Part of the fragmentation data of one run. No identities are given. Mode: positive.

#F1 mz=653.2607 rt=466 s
433.152|205
551.214|187
566.253|1000
567.254|344
575.225|268
593.245|593
621.228|395
639.316|235
651.474|274
653.253|204

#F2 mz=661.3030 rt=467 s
181.097|111
235.093|104
264.268|95
282.206|94
421.235|105
455.134|306
523.026|100
605.240|200
633.300|98
661.307|1000

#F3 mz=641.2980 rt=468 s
369.181|86
373.249|67
552.233|78
581.275|179
603.455|57
605.380|60
610.262|69
621.481|72
639.243|66
641.295|1000

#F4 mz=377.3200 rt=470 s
171.115|110
185.133|104
197.135|162
211.148|96
212.150|85
223.144|63
237.161|164
253.191|333
255.226|93
377.322|1000

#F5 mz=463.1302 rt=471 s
191.143|193
204.043|182
213.085|169
225.043|1000
226.048|208
281.052|266
284.192|173
299.059|802
300.061|349
443.357|373

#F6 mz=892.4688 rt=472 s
245.220|135
279.204|131
415.352|132
498.314|136
575.250|140
833.441|229
888.462|187
888.567|132
889.610|151
892.463|1000

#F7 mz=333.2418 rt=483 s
194.076|77
195.087|32
201.135|80
224.129|1000
253.079|55
261.103|82
329.692|63
331.214|36
331.406|75

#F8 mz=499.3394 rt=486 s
266.139|73
329.124|77
421.307|78
478.339|75
481.333|120
496.341|81
497.285|120
497.327|92
497.365|75
499.344|1000

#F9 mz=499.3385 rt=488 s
197.116|159
200.142|143
415.362|162
443.365|140
444.364|162
479.339|365
496.367|203
497.325|280
497.355|222
499.341|1000

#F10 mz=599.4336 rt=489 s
224.094|82
229.130|76
263.236|72
319.194|256
323.283|89
337.205|1000
338.209|258
355.215|404
356.214|91
596.417|73

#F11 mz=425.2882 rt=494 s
181.120|49
185.132|56
215.143|57
255.169|68
282.222|53
295.204|52
298.308|52
379.370|55
381.310|88
425.286|1000

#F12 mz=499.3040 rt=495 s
181.048|75
181.120|82
197.081|102
236.132|145
246.165|102
253.174|138
311.149|74
325.233|106
326.334|99
499.304|1000

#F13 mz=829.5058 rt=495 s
184.075|154
338.210|70
361.234|75
375.143|69
422.300|72
519.289|94
588.380|71
679.685|70
725.475|77
829.508|1000

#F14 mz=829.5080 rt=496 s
184.075|233
231.131|85
282.277|89
315.125|92
420.155|92
469.329|89
519.291|113
551.289|153
795.394|93
829.510|1000

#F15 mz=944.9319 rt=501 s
593.275|1000
594.279|367
595.281|150
596.295|33
637.305|151
638.313|70
659.289|895
660.290|240
661.292|82

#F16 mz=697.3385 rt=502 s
525.183|358
581.248|957
582.248|295
583.267|117
637.299|436
637.352|100
638.309|153
659.288|1000
660.282|213
677.292|115

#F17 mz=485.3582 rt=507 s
182.106|61
197.151|65
203.105|101
204.168|70
238.131|73
311.238|68
382.364|70
482.365|62
483.371|173
485.355|1000

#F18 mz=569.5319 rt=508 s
295.188|150
313.205|256
317.245|114
331.212|230
332.219|108
361.192|93
507.351|132
551.527|102
567.407|124
569.530|1000

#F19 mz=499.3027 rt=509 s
183.116|61
189.113|48
193.121|65
223.136|50
335.221|205
381.273|52
423.322|66
483.346|160
497.323|107
499.302|1000

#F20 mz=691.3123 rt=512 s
205.123|41
225.116|39
230.065|44
423.223|40
533.551|39
608.430|38
629.420|44
630.410|40
689.430|50
691.314|1000

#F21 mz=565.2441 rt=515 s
452.219|86
492.215|82
493.254|88
503.242|419
504.244|160
521.255|364
522.259|109
537.243|94
538.255|133
565.249|1000

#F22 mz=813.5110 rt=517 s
184.072|53
200.090|46
218.104|35
519.296|73
535.287|53
776.646|37
777.662|35
810.575|45
811.481|48
813.513|1000

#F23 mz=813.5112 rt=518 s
184.076|35
200.159|23
218.100|41
237.092|22
335.253|21
373.189|21
519.307|56
520.297|38
535.291|80
813.512|1000

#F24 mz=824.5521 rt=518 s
260.208|468
261.221|375
315.107|450
333.243|785
335.262|1000
336.263|536
529.392|390
569.430|500
741.453|470
783.456|922

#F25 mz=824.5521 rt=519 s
259.207|240
290.152|202
333.243|907
335.257|1000
349.235|298
593.445|219
611.469|180
743.431|197
783.470|193
824.543|180

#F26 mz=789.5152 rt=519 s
184.073|1000
185.072|185
275.197|303
313.281|237
335.255|673
349.233|182
533.414|210
569.417|232
610.450|210
627.462|186

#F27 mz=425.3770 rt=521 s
187.146|542
189.162|576
201.162|562
203.180|613
215.183|450
227.180|481
269.226|436
407.369|1000
408.364|495
425.375|509

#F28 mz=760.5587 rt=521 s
184.072|1000
272.257|412
274.247|196
290.246|297
291.252|199
292.263|299
308.258|326
429.368|194
575.495|345
577.511|213

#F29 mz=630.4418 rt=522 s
371.145|479
389.238|565
425.312|409
447.284|617
471.338|379
472.399|562
505.336|1000
513.355|413
514.416|398
621.428|442

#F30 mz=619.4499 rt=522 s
239.106|435
246.076|426
353.261|422
409.351|477
419.386|515
535.427|439
561.264|810
562.254|435
603.475|574
617.421|1000

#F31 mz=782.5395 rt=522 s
184.073|1000
201.039|172
313.124|168
320.259|196
390.297|177
404.313|145
405.308|105
582.363|154
764.524|112
782.536|489

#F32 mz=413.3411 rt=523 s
199.149|156
201.128|243
213.160|231
215.142|155
215.175|227
225.163|213
269.190|171
329.253|172
395.333|251
413.336|1000

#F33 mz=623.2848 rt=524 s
393.279|179
545.254|604
546.248|117
564.277|144
573.247|326
574.253|146
605.269|463
606.287|260
621.362|106
623.290|1000

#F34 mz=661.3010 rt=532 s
447.288|216
459.220|520
487.249|477
515.245|564
516.246|226
575.263|1000
601.276|584
659.283|573
659.441|238
661.301|506

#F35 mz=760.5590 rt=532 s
184.074|1000
257.224|328
258.226|140
274.252|406
275.238|447
290.253|142
528.482|108
546.492|131
575.505|362
576.498|182

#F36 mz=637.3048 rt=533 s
211.099|66
212.095|58
333.168|49
393.080|62
449.150|210
450.151|69
581.246|112
582.254|81
635.408|60
637.304|1000

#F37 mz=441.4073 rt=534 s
187.116|166
191.182|215
219.219|115
381.308|122
383.333|201
384.348|115
425.340|1000
426.348|267
439.312|137
439.359|164

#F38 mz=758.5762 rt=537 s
184.072|1000
268.261|255
274.250|398
275.236|654
280.266|316
286.274|741
292.262|918
378.341|221
560.505|625
575.508|335

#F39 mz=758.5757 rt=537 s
184.073|1000
245.225|324
257.226|288
274.255|392
275.236|812
286.272|651
292.262|669
560.505|440
575.496|318
578.511|357

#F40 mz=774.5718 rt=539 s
184.074|342
268.261|230
273.219|401
274.254|516
275.234|256
286.274|1000
290.249|481
291.251|380
546.488|303
577.503|240

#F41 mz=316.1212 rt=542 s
197.084|171
214.051|89
221.091|86
238.133|78
258.084|113
260.058|1000
261.067|195
262.055|548
300.087|132
316.118|966

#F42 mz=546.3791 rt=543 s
183.066|178
209.077|83
360.179|111
432.235|62
433.233|63
434.248|172
437.212|86
489.319|77
544.354|114
546.377|1000

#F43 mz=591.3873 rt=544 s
249.111|383
285.136|134
336.226|122
479.262|256
531.363|143
533.241|152
533.262|166
589.397|151
589.442|259
591.392|1000

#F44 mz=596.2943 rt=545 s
497.273|34
498.280|36
533.260|34
534.256|36
593.282|103
593.423|34
594.284|83
594.429|35
594.456|31
596.294|1000

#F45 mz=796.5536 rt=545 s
184.073|193
384.173|112
413.263|105
485.311|91
613.478|85
635.379|88
652.400|1000
653.405|401
778.549|270
794.574|413

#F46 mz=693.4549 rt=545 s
208.174|76
214.117|88
281.225|95
423.353|97
447.292|120
505.339|112
509.337|79
691.333|78
691.455|203
693.455|1000

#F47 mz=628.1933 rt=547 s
223.063|273
225.043|460
226.042|110
281.051|205
285.008|400
299.063|539
355.069|1000
356.071|239
357.070|221
359.026|267

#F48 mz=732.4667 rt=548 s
184.072|82
233.159|58
260.162|50
306.168|197
366.193|56
672.440|286
673.450|61
674.464|47
730.447|51
732.467|1000

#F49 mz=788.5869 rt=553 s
184.072|705
257.225|366
273.218|428
274.251|359
275.239|365
290.246|565
300.289|1000
308.259|683
574.520|297
608.524|352

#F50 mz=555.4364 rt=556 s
190.122|303
208.132|210
218.118|203
236.128|1000
237.133|195
252.125|127
254.139|362
255.140|82
303.160|69
498.353|121

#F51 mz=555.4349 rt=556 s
190.121|162
206.117|62
208.134|221
209.116|111
236.128|1000
237.133|170
252.122|73
254.138|383
255.139|63
391.290|55

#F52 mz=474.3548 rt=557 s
177.177|62
205.084|109
227.186|55
232.093|64
250.100|110
252.118|68
327.158|65
362.230|443
365.195|55
474.353|1000

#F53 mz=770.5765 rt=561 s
184.076|385
273.223|350
290.248|1000
291.231|334
300.288|411
308.256|406
420.344|727
438.356|299
572.506|337
590.516|333

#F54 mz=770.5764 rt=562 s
184.073|1000
250.259|309
272.238|344
273.221|607
290.246|690
300.289|591
308.254|468
438.365|424
572.497|304
590.512|443

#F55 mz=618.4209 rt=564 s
177.056|850
195.073|222
264.122|279
300.288|1000
408.390|199
420.352|370
438.363|228
439.361|364
593.271|216
615.456|290

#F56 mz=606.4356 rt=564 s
217.122|287
235.130|511
276.156|1000
322.166|600
323.173|252
336.183|567
364.178|283
434.290|614
494.308|289
606.434|671

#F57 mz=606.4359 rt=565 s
217.123|321
235.134|617
258.149|593
276.160|1000
322.166|447
336.180|812
382.182|349
434.292|798
494.310|318
606.438|377

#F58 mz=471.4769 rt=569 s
192.057|82
203.142|79
212.237|83
222.111|79
227.129|71
235.067|86
239.177|112
359.368|72
399.355|76
469.387|1000

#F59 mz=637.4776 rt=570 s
223.142|656
269.149|475
311.161|581
381.279|1000
382.274|373
423.282|762
441.292|664
465.334|845
577.460|379
637.478|427

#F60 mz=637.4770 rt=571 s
177.054|410
223.142|909
251.136|521
269.143|953
353.203|785
381.269|1000
423.283|793
465.330|685
553.418|643
577.455|513

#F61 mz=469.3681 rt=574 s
192.185|617
216.191|608
220.131|741
239.162|775
249.162|850
287.236|925
337.246|675
405.341|1000
437.349|908
452.362|658

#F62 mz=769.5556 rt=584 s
200.090|227
270.153|217
288.156|367
306.171|383
316.153|226
334.165|1000
335.169|321
352.174|646
408.235|153
491.369|220

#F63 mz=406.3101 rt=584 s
224.105|89
226.126|84
263.165|130
279.197|89
280.170|211
282.194|124
324.282|236
362.281|182
389.303|136
406.309|1000

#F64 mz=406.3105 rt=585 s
171.107|176
183.111|121
194.106|123
207.134|167
237.154|122
254.152|135
282.190|249
362.288|135
363.282|128
406.310|1000

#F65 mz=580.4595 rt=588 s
190.124|146
192.134|212
216.102|180
218.117|218
220.101|307
236.126|142
246.138|127
262.106|210
264.121|1000
265.138|123

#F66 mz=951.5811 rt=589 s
503.248|158
585.266|182
673.285|440
674.286|230
707.312|234
708.302|156
933.567|182
934.574|144
949.570|206
951.585|1000

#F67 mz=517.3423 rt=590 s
228.110|48
238.098|54
251.045|650
307.110|794
308.113|279
363.171|1000
364.177|231
419.226|62
420.233|94
515.363|52

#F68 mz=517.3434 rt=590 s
251.047|353
252.046|58
307.109|715
308.111|172
325.119|131
363.172|1000
364.179|246
381.187|76
419.229|78
515.356|153

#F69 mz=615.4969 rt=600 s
217.196|279
223.065|266
261.227|336
335.250|277
337.270|262
355.298|277
385.307|340
417.334|309
613.441|262
615.490|1000

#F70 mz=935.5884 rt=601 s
565.244|214
566.249|298
639.280|1000
640.279|391
653.257|394
654.270|184
657.294|722
658.291|190
933.579|167
935.593|366

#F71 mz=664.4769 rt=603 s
175.113|124
177.051|109
392.275|140
409.187|116
440.231|367
492.331|331
551.313|132
552.357|646
553.362|211
664.474|1000

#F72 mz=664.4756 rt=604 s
216.139|146
260.128|138
334.203|122
440.221|192
510.348|118
552.352|437
553.364|160
604.456|168
662.503|327
664.477|1000

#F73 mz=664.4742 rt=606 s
297.168|153
347.337|176
356.116|132
380.203|142
408.251|138
509.363|168
552.352|910
553.359|174
662.495|275
664.478|1000

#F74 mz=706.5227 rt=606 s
193.119|101
266.187|88
324.140|139
352.141|86
418.255|154
464.268|125
482.279|386
483.287|133
594.395|571
706.521|1000

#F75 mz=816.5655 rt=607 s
196.142|92
281.108|154
283.119|269
284.116|152
362.163|166
372.298|102
534.425|136
814.552|151
815.033|127
816.561|1000

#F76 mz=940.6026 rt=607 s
569.279|249
639.280|477
640.281|754
641.283|328
655.485|223
657.277|272
658.279|224
936.592|261
937.591|350
940.606|1000

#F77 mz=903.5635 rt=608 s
533.252|434
593.273|599
594.273|195
605.238|437
623.250|1000
624.253|390
625.261|212
885.556|261
901.549|211
903.569|360

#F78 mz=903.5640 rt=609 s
533.260|187
593.275|475
605.236|423
606.251|278
623.254|1000
624.249|494
885.551|352
886.559|287
901.553|150
903.568|508

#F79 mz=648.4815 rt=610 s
177.090|411
190.123|233
193.118|412
265.173|239
286.143|678
287.148|515
304.148|240
378.228|1000
379.233|259
406.222|588

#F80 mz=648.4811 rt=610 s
190.121|421
217.103|295
245.118|259
286.142|1000
304.153|332
309.207|268
322.158|324
378.228|690
406.220|363
407.218|290

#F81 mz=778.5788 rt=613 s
184.074|28
185.076|9
261.020|13
267.176|13
299.058|9
319.302|14
496.330|13
565.238|9
619.525|12
778.579|1000

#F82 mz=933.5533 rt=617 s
600.496|658
603.515|638
621.221|465
650.176|461
653.179|609
655.242|457
656.200|1000
673.304|395
916.551|387
919.726|551

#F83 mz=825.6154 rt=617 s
306.164|189
316.149|253
332.155|301
334.162|1000
335.171|277
350.166|225
352.178|578
409.362|218
519.344|219
823.543|222

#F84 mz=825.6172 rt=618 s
260.165|154
261.174|152
288.160|149
306.169|320
316.152|281
334.162|968
335.174|156
350.153|202
352.175|1000
353.173|231

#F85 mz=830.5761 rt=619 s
288.154|49
334.160|75
335.173|42
352.178|69
353.183|69
658.422|49
770.552|75
771.565|65
828.586|68
830.576|1000

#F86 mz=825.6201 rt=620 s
260.163|162
270.147|116
288.158|151
306.167|163
316.155|252
334.163|1000
335.165|195
352.175|839
353.174|176
529.368|308

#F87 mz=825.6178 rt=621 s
306.169|114
316.156|104
332.151|174
334.164|739
335.169|179
351.262|104
352.175|1000
353.179|166
473.305|118
529.377|114

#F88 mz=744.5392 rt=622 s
264.265|100
269.104|44
308.150|61
309.152|47
323.221|47
491.364|71
546.524|52
632.407|55
684.520|92
744.538|1000

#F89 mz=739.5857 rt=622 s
217.124|109
234.150|105
244.129|121
262.142|100
288.127|120
290.136|236
308.150|1000
309.153|294
326.151|132
600.503|97

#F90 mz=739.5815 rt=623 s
206.157|46
216.134|49
244.130|58
262.142|100
280.158|88
288.126|55
290.140|131
306.131|86
308.149|1000
309.151|78

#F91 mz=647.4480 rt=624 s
193.048|203
213.078|399
215.074|150
363.181|117
475.302|156
476.304|195
535.319|242
587.426|270
588.426|185
647.443|1000

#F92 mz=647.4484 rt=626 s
211.062|335
213.078|156
214.076|158
262.113|161
363.176|166
475.297|234
535.324|132
537.341|180
587.416|209
647.454|1000

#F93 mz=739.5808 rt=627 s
216.137|80
262.145|187
280.154|70
288.121|109
290.137|142
306.131|93
308.149|1000
309.151|161
326.155|89
737.475|157

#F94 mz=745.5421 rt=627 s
251.090|210
253.104|80
308.148|109
632.418|103
633.413|84
684.509|136
685.520|108
742.528|139
743.525|156
745.545|1000

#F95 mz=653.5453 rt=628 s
192.138|339
220.095|138
236.129|150
262.105|476
264.125|1000
265.125|155
280.119|153
281.121|125
282.132|240
544.357|173

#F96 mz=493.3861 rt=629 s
224.236|58
269.132|55
362.163|47
364.175|70
381.264|1000
382.267|165
383.284|69
400.328|40
481.383|43
493.381|463

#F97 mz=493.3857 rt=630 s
206.984|128
223.123|119
231.033|130
260.137|133
265.255|137
269.138|354
354.372|114
381.258|1000
382.261|163
493.390|938

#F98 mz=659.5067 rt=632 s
145.020|40
223.060|63
225.078|41
227.089|165
544.361|95
546.372|480
547.381|129
656.481|71
657.481|73
659.505|1000

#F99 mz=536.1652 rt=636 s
225.041|126
239.102|133
281.053|473
282.279|251
299.062|1000
300.063|363
301.056|199
327.970|166
341.019|134
344.973|493

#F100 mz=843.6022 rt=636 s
211.105|83
217.110|94
311.113|100
336.224|74
340.124|71
374.232|80
593.267|125
762.614|94
840.631|91
843.601|1000

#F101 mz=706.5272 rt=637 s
177.088|761
193.122|405
265.177|1000
337.231|576
377.317|335
378.318|232
425.323|267
436.271|299
594.403|240
706.529|942

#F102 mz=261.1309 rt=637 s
197.109|168
213.039|118
259.154|158
261.134|1000

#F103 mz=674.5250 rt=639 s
177.089|865
193.118|258
215.173|106
261.180|106
265.177|469
337.236|1000
409.288|91
425.322|241
497.380|154
671.520|100

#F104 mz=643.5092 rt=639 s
177.090|912
193.123|646
209.152|139
337.233|1000
338.238|257
354.280|106
409.321|109
497.381|521
498.382|157
499.387|151

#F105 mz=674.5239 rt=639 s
177.088|1000
193.115|532
209.162|147
229.165|147
264.267|244
265.181|537
337.232|758
338.245|186
353.259|207
672.543|190

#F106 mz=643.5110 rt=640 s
177.088|787
177.118|93
193.118|678
231.211|106
265.174|185
281.169|92
282.206|90
337.234|1000
338.240|181
497.380|460

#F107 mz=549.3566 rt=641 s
196.096|74
269.109|91
377.269|163
385.319|72
474.471|103
487.492|72
546.377|101
546.479|82
547.735|114
549.350|1000

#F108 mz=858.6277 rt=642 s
238.102|135
279.234|100
281.103|111
285.157|171
291.086|172
309.088|106
311.111|1000
489.406|104
503.242|206
723.627|108

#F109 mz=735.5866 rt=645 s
232.216|182
302.097|182
391.260|1000
392.262|476
521.390|613
522.388|205
623.454|282
651.555|235
652.530|316
735.593|466

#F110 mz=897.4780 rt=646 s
415.178|386
471.238|251
563.228|1000
564.235|440
619.291|823
621.296|317
675.354|631
676.358|250
711.274|301
732.409|223

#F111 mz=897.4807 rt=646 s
219.172|178
415.174|173
471.232|187
563.218|1000
564.228|268
619.292|863
620.300|354
675.350|783
676.358|235
676.394|159

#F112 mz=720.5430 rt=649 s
286.189|150
452.302|305
496.294|145
564.430|176
608.185|153
608.409|485
609.404|288
610.427|153
678.568|166
720.537|1000

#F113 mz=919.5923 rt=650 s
581.276|157
582.278|44
591.253|55
609.264|40
640.287|109
641.295|462
642.295|151
643.297|91
691.315|32
919.592|1000

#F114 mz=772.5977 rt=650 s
221.084|271
239.087|186
247.060|176
249.073|236
265.069|368
267.083|1000
285.096|497
286.112|158
491.376|368
493.393|146

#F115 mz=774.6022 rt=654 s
219.174|264
267.087|347
355.073|207
491.370|271
511.352|1000
512.358|255
555.418|180
617.512|204
717.528|263
774.595|565

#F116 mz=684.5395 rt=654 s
195.064|174
221.046|314
239.058|1000
240.053|454
251.130|194
295.117|410
312.175|216
360.262|190
409.379|290
410.323|186

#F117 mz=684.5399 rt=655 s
197.082|122
221.047|436
231.088|154
239.059|1000
240.059|301
258.069|144
262.186|121
295.114|243
345.110|157
681.638|125

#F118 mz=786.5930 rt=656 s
246.156|121
257.227|118
281.103|254
290.139|152
303.178|149
369.228|130
503.107|107
584.384|136
784.578|168
786.588|1000

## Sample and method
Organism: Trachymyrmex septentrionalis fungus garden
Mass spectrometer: maXis
Extract: dichloromethane/methanol
Material: fungus garden
Method: C18 reversed phase, ESI, maXis Q-TOF
Project: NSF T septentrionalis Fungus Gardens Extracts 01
